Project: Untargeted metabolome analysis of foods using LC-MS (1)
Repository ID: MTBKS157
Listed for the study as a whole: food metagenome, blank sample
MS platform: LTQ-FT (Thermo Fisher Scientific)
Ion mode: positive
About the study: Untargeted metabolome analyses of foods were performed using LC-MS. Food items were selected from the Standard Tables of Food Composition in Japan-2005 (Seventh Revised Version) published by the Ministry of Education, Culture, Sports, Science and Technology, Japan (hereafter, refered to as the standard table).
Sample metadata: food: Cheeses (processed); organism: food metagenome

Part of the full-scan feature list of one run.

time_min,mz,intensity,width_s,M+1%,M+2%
47.62,999.540,5.1e5,10,168,-
47.62,1071.262,4.7e5,12,-,-
47.62,1290.002,3.9e5,9,-,-
47.64,1124.795,1.4e6,9,-,-
47.64,1128.611,9.6e5,10,-,-
47.64,1289.285,8.8e5,9,-,-
47.64,863.466,8.7e5,12,91,-
47.64,999.707,6.6e5,12,130,-
47.64,1058.748,6.6e5,13,-,-
47.64,1055.571,6.6e5,15,-,-
47.64,1199.588,4.9e5,9,-,-
47.64,1055.387,4.4e5,9,-,-
47.64,903.001,4.1e5,9,-,-
47.64,903.102,3.8e5,10,-,-
47.67,1163.731,1.4e6,13,-,-
47.67,1163.429,9.2e5,15,-,-
47.67,1124.655,8.4e5,7,-,-
47.67,999.786,6.6e5,10,-,-
47.67,1058.809,6.4e5,9,-,-
47.67,1199.843,6.1e5,16,-,-
47.67,947.145,5.4e5,12,-,-
47.67,999.821,4.3e5,13,-,-
47.67,1343.873,4.0e5,133,-,-
47.69,1163.631,1.1e6,13,-,-
47.69,999.877,1.0e6,9,-,-
47.69,970.109,9.9e5,13,-,-
47.69,1293.034,9.9e5,19,-,-
47.69,1454.410,9.3e5,12,-,-
47.69,969.859,9.0e5,13,102,-
47.69,1292.813,8.8e5,7,-,-
47.69,1163.529,8.6e5,16,-,-
47.69,895.408,7.6e5,15,-,-
47.69,1454.781,6.7e5,12,-,-
47.69,1000.100,6.0e5,9,-,-
47.69,947.303,5.6e5,9,-,-
47.69,1322.743,5.1e5,9,81,-
47.69,1206.370,5.1e5,9,-,-
47.69,424.941,4.5e5,12,-,-
47.69,1454.914,4.3e5,6,-,-
47.69,920.682,3.9e5,18,-,-
47.69,502.202,2.9e5,12,-,-
47.69,460.351,2.8e5,10,-,-
47.72,1163.829,1.4e6,12,-,-
47.72,969.776,1.3e6,9,-,-
47.72,1058.030,1.3e6,15,-,-
47.72,1058.210,1.1e6,13,-,-
47.72,1057.935,1.1e6,18,-,-
47.72,1057.755,1.0e6,16,-,-
47.72,1054.198,9.7e5,16,-,-
47.72,1058.573,9.4e5,15,-,-
47.72,1454.163,9.4e5,9,-,-
47.72,1057.659,8.4e5,9,-,-
47.72,1058.393,8.3e5,13,-,-
47.72,1125.672,8.0e5,7,-,-
47.72,1454.661,7.7e5,12,-,-
47.72,1125.945,6.9e5,13,-,-
47.72,947.355,6.6e5,9,-,-
47.72,1292.591,6.4e5,10,172,-
47.72,1163.327,6.0e5,16,-,-
47.72,1293.476,5.9e5,13,-,-
47.72,969.608,5.7e5,9,189,-
47.72,1164.030,5.5e5,13,-,-
47.72,947.513,4.5e5,12,-,-
47.72,1046.964,3.9e5,9,-,-
47.74,1454.287,1.4e6,10,-,-
47.74,1057.846,1.4e6,12,-,-
47.74,937.732,1.1e6,16,-,-
47.74,888.060,8.3e5,25,-,-
47.74,1297.366,8.2e5,18,297,-
47.74,1047.164,8.0e5,9,-,-
47.74,895.487,6.9e5,12,-,-
47.74,1298.160,6.8e5,13,-,-
47.74,1164.128,5.9e5,15,-,-
47.74,1454.035,5.7e5,15,138,-
47.74,675.747,5.2e5,82,-,-
47.74,1055.635,4.9e5,12,-,-
47.74,872.426,4.5e5,12,-,-
47.74,895.251,4.4e5,12,-,-
47.74,1047.365,4.3e5,15,-,-
47.74,970.355,4.2e5,12,-,-
47.74,1293.115,4.0e5,12,-,-
47.74,992.121,3.8e5,10,-,-
47.77,888.219,1.4e6,15,-,-
47.77,1205.439,1.4e6,18,-,-
47.77,888.167,1.3e6,25,-,-
47.77,888.009,9.6e5,22,-,-
47.77,1055.012,8.4e5,15,-,-
47.77,1297.999,8.2e5,13,-,-
47.77,999.989,7.3e5,12,-,-
47.77,1163.928,7.3e5,18,-,-
47.77,1292.702,7.2e5,16,-,-
47.77,843.808,6.7e5,17,-,-
47.77,1204.514,5.6e5,14,-,-
47.77,872.635,5.1e5,7,-,-
47.77,552.426,4.9e5,7,-,-
47.77,1292.475,4.6e5,10,-,-
47.77,424.948,4.2e5,16,-,-
47.77,1064.637,3.5e5,15,-,-
47.79,1124.410,1.5e6,17,-,-
47.79,1393.753,1.3e6,15,78,39
47.79,1297.241,1.2e6,10,-,-
47.79,992.305,1.2e6,28,-,-
47.79,1308.454,1.1e6,15,103,-
47.79,1058.300,1.0e6,16,-,-
47.79,924.408,9.2e5,16,-,-
47.79,1293.150,9.1e5,9,-,-
47.79,1308.202,7.5e5,14,185,-
47.79,1205.651,6.3e5,15,-,-
47.79,789.171,5.9e5,7,-,-
47.79,1027.228,4.8e5,12,-,-
47.82,1405.429,1.1e6,19,149,-
47.82,992.245,1.1e6,21,-,-
47.82,1027.010,9.7e5,12,-,-
47.82,887.958,7.8e5,17,-,-
47.82,843.909,5.8e5,8,-,-
47.82,937.842,5.4e5,22,-,-
47.82,1074.643,5.1e5,10,-,-
47.82,1166.893,3.6e5,7,-,-
47.82,1462.717,3.3e5,16,-,-
47.84,1320.584,1.5e6,11,-,-
47.84,888.274,8.3e5,23,-,-
47.84,1320.726,8.1e5,14,-,-
47.84,1027.122,7.8e5,19,98,-
47.84,1096.786,6.8e5,14,-,-
47.84,1027.341,5.9e5,17,-,-
47.84,1027.562,3.1e5,8,-,-
47.87,1205.372,1.4e6,30,-,-
47.87,625.404,1.3e6,12,27,-
47.87,924.508,1.2e6,9,-,-
47.87,1155.258,1.2e6,14,99,-
47.87,937.175,1.2e6,12,-,-
47.87,1320.439,1.2e6,17,-,-
47.87,1320.153,1.2e6,17,-,-
47.87,888.115,1.1e6,14,-,-
47.87,963.292,9.9e5,14,82,-
47.87,1155.134,9.4e5,12,143,-
47.87,937.232,9.3e5,20,208,-
47.87,1074.585,9.0e5,20,-,-
47.87,1054.949,9.0e5,18,-,-
47.87,924.608,8.7e5,11,-,-
47.87,1123.476,8.6e5,6,-,-
47.87,1406.257,7.5e5,8,-,-
47.87,937.788,7.2e5,12,-,-
47.87,975.032,6.5e5,5,-,-
47.87,1296.170,6.3e5,17,-,-
47.87,1297.148,6.1e5,11,-,-
47.87,1461.546,5.7e5,11,197,-
47.87,1205.491,5.3e5,15,-,-
47.87,1253.182,5.2e5,13,-,-
47.87,1155.008,4.8e5,11,-,-
47.87,1348.911,3.9e5,77,-,-
47.87,1054.072,3.8e5,13,-,-
47.89,1462.048,1.1e6,16,-,-
47.89,1405.349,1.1e6,23,211,-
47.89,1461.713,1.0e6,14,120,-
47.89,1123.544,9.7e5,23,-,-
47.89,1320.008,9.1e5,14,-,-
47.89,1298.089,8.8e5,19,-,-
47.89,1203.647,8.8e5,22,112,-
47.89,1205.513,7.8e5,28,-,-
47.89,1026.895,7.5e5,19,109,-
47.89,1404.188,7.0e5,24,-,-
47.89,888.325,6.9e5,23,-,-
47.89,977.079,6.6e5,16,-,-
47.89,1404.267,6.5e5,17,-,-
47.89,992.187,6.3e5,11,-,-
47.89,1253.469,6.2e5,11,-,-
47.89,1053.701,6.0e5,18,-,-
47.89,1193.987,5.9e5,13,-,-
47.89,1096.661,5.8e5,11,-,-
47.89,924.305,5.7e5,12,103,-
47.89,1320.872,5.5e5,19,-,-
47.89,936.455,5.1e5,24,-,-
47.89,1296.478,4.8e5,14,-,-
47.89,1404.517,3.8e5,14,-,-
47.89,1126.077,3.6e5,14,-,-
47.89,840.460,3.1e5,11,-,-
47.92,1298.015,1.1e6,23,-,-
47.92,963.542,1.1e6,14,-,-
47.92,991.484,9.8e5,16,-,-
47.92,1462.386,9.2e5,14,-,-
47.92,1074.490,8.3e5,13,-,-
47.92,843.757,8.1e5,15,-,-
47.92,1297.298,7.6e5,18,-,-
47.92,1204.579,7.2e5,22,104,-
47.92,1193.875,6.8e5,16,-,-
47.92,1193.762,6.4e5,22,-,-
47.92,991.305,6.1e5,25,-,-
47.92,888.430,6.0e5,23,-,-
47.92,1096.536,5.9e5,11,-,-
47.92,1053.765,5.9e5,10,-,-
47.92,1203.702,5.4e5,16,-,-
47.92,1055.447,5.1e5,8,-,-
47.92,888.377,5.0e5,23,-,-
47.92,1123.948,4.9e5,18,-,-
47.92,1381.052,4.8e5,16,-,-
47.92,1342.980,4.7e5,11,-,-
47.92,1298.171,4.7e5,13,-,-
47.92,1342.605,4.6e5,15,-,-
47.92,963.041,4.6e5,11,-,-
47.92,1253.039,3.9e5,13,-,-
47.92,424.963,3.8e5,13,-,-
47.92,1404.097,3.5e5,22,195,-
47.92,979.591,3.4e5,8,-,-
47.95,1053.576,1.2e6,13,-,-
47.95,1053.266,1.2e6,18,-,-
47.95,1297.321,1.0e6,28,-,-
47.95,1074.387,9.9e5,11,-,-
47.95,991.602,8.7e5,8,-,-
47.95,976.624,8.5e5,11,-,-
47.95,1193.653,8.4e5,11,-,-
47.95,1203.498,7.6e5,16,-,-
47.95,1203.433,7.5e5,22,-,-
47.95,976.988,7.2e5,6,-,-
47.95,991.246,6.7e5,9,-,-
47.95,1123.732,6.5e5,11,-,-
47.95,991.717,6.3e5,21,-,-
47.95,936.234,5.5e5,14,93,-
47.95,1055.071,5.4e5,23,-,-
47.95,991.779,5.4e5,16,-,-
47.95,976.897,5.2e5,16,-,-
47.95,1342.860,5.1e5,11,-,-
47.95,1296.626,4.9e5,13,-,-
47.95,991.188,4.6e5,17,-,-
47.95,843.858,4.4e5,14,-,-
47.95,1074.883,3.9e5,8,-,-
47.97,992.951,1.2e6,8,-,-
47.97,976.806,1.0e6,16,-,-
47.97,992.893,1.0e6,26,-,-
47.97,1296.248,9.6e5,13,-,-
47.97,1074.186,7.5e5,16,85,-
47.97,1406.181,7.4e5,25,-,-
47.97,1123.876,7.1e5,21,-,-
47.97,1193.431,6.8e5,18,-,-
47.97,1193.538,6.5e5,13,-,-
47.97,1404.351,6.2e5,19,-,-
47.97,976.716,5.8e5,17,-,-
47.97,1253.328,5.5e5,14,-,-
47.97,1296.710,4.7e5,15,-,-
47.97,1074.791,3.9e5,13,-,-
47.97,1295.987,3.5e5,15,181,-
48.00,1123.480,1.5e6,10,-,-
48.00,1053.514,1.1e6,25,-,-
48.00,991.660,9.2e5,15,-,-
48.00,936.510,8.7e5,8,-,-
48.00,991.365,7.6e5,15,-,-
48.00,1296.402,6.4e5,19,-,-
48.00,1123.282,6.1e5,11,157,-
48.00,1296.552,6.1e5,13,-,-
48.00,1296.088,5.3e5,18,-,-
48.00,1296.020,5.1e5,8,-,-
48.00,1403.931,5.0e5,16,137,-
48.00,1061.390,4.3e5,22,-,-
48.00,1204.229,4.2e5,10,-,-
48.00,1074.085,4.1e5,11,-,-
48.00,1429.755,3.4e5,10,-,-
48.00,1104.829,2.8e5,16,-,-
48.03,1053.387,1.4e6,23,-,-
48.03,1123.414,1.0e6,10,111,-
48.03,1203.512,9.0e5,15,78,-
48.03,936.400,8.5e5,16,-,-
48.03,1203.729,8.3e5,22,-,-
48.03,1053.137,7.9e5,15,149,-
48.03,1203.587,7.4e5,25,116,-
48.03,1123.813,7.2e5,19,-,-
48.03,1123.348,7.2e5,24,92,-
48.03,936.344,5.7e5,25,-,-
48.03,1053.239,5.6e5,16,-,-
48.03,1203.950,5.4e5,11,-,-
48.03,1132.346,5.3e5,13,-,-
48.03,1296.460,4.2e5,14,-,-
48.03,1219.303,3.7e5,11,-,-
48.05,1053.202,1.3e6,26,-,-
48.05,1203.874,1.2e6,10,-,-
48.05,1053.326,9.8e5,19,-,-
48.05,1158.618,9.3e5,24,-,-
48.05,940.992,8.4e5,15,106,-
48.05,1404.020,5.9e5,18,-,-
48.05,1061.514,5.9e5,11,-,-
48.05,1144.407,4.5e5,14,-,-
48.05,552.431,4.5e5,33,-,-
48.05,999.368,4.4e5,8,-,-
48.05,1219.235,4.4e5,11,-,-
48.05,1213.443,3.8e5,11,-,-
48.08,1203.790,1.3e6,13,-,-
48.08,1287.024,9.5e5,8,-,-
48.08,1203.938,8.8e5,18,-,-
48.08,1334.153,7.8e5,15,-,-
48.08,1182.203,6.9e5,15,-,-
48.08,1050.468,6.5e5,21,101,-
48.08,1144.208,5.9e5,11,-,-
48.08,1219.163,5.6e5,11,-,-
48.08,1430.256,4.3e5,15,-,-
48.08,1132.213,3.4e5,15,-,-
48.08,1430.507,2.9e5,6,-,-
48.11,1123.681,1.1e6,28,-,-
48.11,1000.868,8.8e5,13,-,-
48.11,1050.666,8.4e5,16,-,-
48.11,1430.009,5.5e5,15,-,-
48.11,1050.854,4.9e5,13,-,-
48.11,1144.006,4.4e5,13,-,-
48.11,936.292,4.3e5,13,-,-
48.11,1004.194,4.1e5,15,-,-
48.11,1182.582,4.1e5,11,-,-
48.11,1061.702,3.9e5,15,-,-
48.13,860.202,1.1e6,15,-,-
48.13,1350.316,9.4e5,10,-,-
48.13,1158.222,9.0e5,16,-,-
48.13,945.521,7.9e5,11,-,-
48.13,1448.150,7.7e5,22,-,-
48.13,859.837,7.1e5,13,-,-
48.13,1091.491,6.4e5,16,-,-
48.13,1333.916,5.7e5,11,-,-
48.13,1092.037,4.9e5,10,-,-
48.13,1142.625,4.2e5,8,-,-
48.13,1447.272,4.1e5,21,-,-
48.13,1270.855,2.9e5,13,-,-
48.16,946.422,1.3e6,11,-,-
48.16,1091.581,1.3e6,8,-,-
48.16,860.020,1.2e6,15,-,-
48.16,1333.826,1.1e6,8,-,-
48.16,1181.647,1.1e6,13,-,-
48.16,1447.650,9.6e5,13,-,-
48.16,1000.784,8.2e5,15,-,-
48.16,1333.935,7.6e5,11,-,-
48.16,1200.538,7.0e5,15,72,-
48.16,1001.117,7.0e5,8,-,-
48.16,1333.711,6.9e5,13,-,-
48.16,1287.468,5.4e5,14,-,-
48.16,1334.488,5.2e5,13,-,-
48.16,1001.034,4.7e5,13,-,-
48.16,1305.856,3.7e5,10,-,-
48.16,924.108,3.1e5,15,-,-
48.19,1091.674,1.3e6,15,-,-
48.19,859.929,1.2e6,10,-,-
48.19,1200.641,1.2e6,10,-,-
48.19,1287.353,8.7e5,22,-,-
48.19,946.521,8.6e5,13,-,-
48.19,1200.744,8.5e5,10,-,-
48.19,1286.915,7.8e5,19,-,-
48.19,1053.112,7.4e5,36,-,-
48.19,1053.021,7.3e5,25,-,-
48.19,965.434,7.0e5,19,68,-
48.19,923.876,6.9e5,11,-,-
48.19,1334.381,6.3e5,10,-,-
48.19,860.384,6.3e5,11,-,-
48.19,965.601,6.3e5,25,-,-
48.19,1448.279,6.0e5,11,-,-
48.19,1091.946,5.8e5,18,-,-
48.19,858.029,4.8e5,10,-,-
48.19,1092.126,3.9e5,11,-,-
48.19,1050.743,3.9e5,10,-,-
48.19,1181.524,3.9e5,16,-,-
48.21,1447.901,1.1e6,11,-,-
48.21,1158.514,8.7e5,27,-,-
48.21,1000.701,8.1e5,15,-,-
48.21,730.955,7.6e5,13,78,-
48.21,1158.421,7.6e5,26,-,-
48.21,1287.247,6.9e5,21,-,-
48.21,1200.942,6.6e5,11,-,-
48.21,923.723,6.3e5,11,-,-
48.21,923.954,6.0e5,13,-,-
48.21,924.031,5.8e5,10,-,-
48.21,1091.400,4.3e5,11,-,-
48.21,897.470,4.1e5,8,-,-
48.21,1001.202,3.5e5,10,-,-
48.24,1158.119,1.1e6,11,-,-
48.24,1447.776,1.1e6,16,-,-
48.24,613.819,9.8e5,22,-,-
48.24,1286.692,9.2e5,14,-,-
48.24,1447.527,9.0e5,15,93,-
48.24,748.261,8.9e5,10,69,-
48.24,1000.617,8.7e5,13,-,-
48.24,1200.842,8.3e5,11,-,-
48.24,1091.854,8.2e5,15,-,-
48.24,965.687,8.1e5,16,-,-
48.24,1091.765,7.7e5,19,-,-
48.24,1158.720,7.5e5,25,-,-
48.24,552.438,6.4e5,29,-,-
48.24,1234.053,6.2e5,7,-,-
48.24,1068.979,6.2e5,8,-,-
48.24,901.116,6.1e5,8,-,-
48.24,1158.020,5.3e5,19,151,-
48.24,965.769,4.2e5,13,-,-
48.24,1122.325,4.1e5,8,-,-
48.24,1287.580,3.8e5,16,-,-
48.24,1052.839,3.6e5,31,-,-
48.24,1089.329,3.1e5,8,-,-
48.27,1053.295,1.1e6,19,-,-
48.27,690.540,9.8e5,39,-,-
48.27,1158.319,8.7e5,19,-,-
48.27,1287.136,7.8e5,26,-,-
48.27,748.093,7.5e5,13,129,-
48.27,1495.184,6.7e5,8,164,-
48.27,789.185,6.7e5,32,-,-
48.27,1053.748,4.5e5,16,-,-
48.27,460.365,4.0e5,34,-,-
48.27,920.707,4.0e5,29,-,-
48.27,502.215,3.7e5,32,-,-
48.27,1104.846,3.7e5,10,-,-
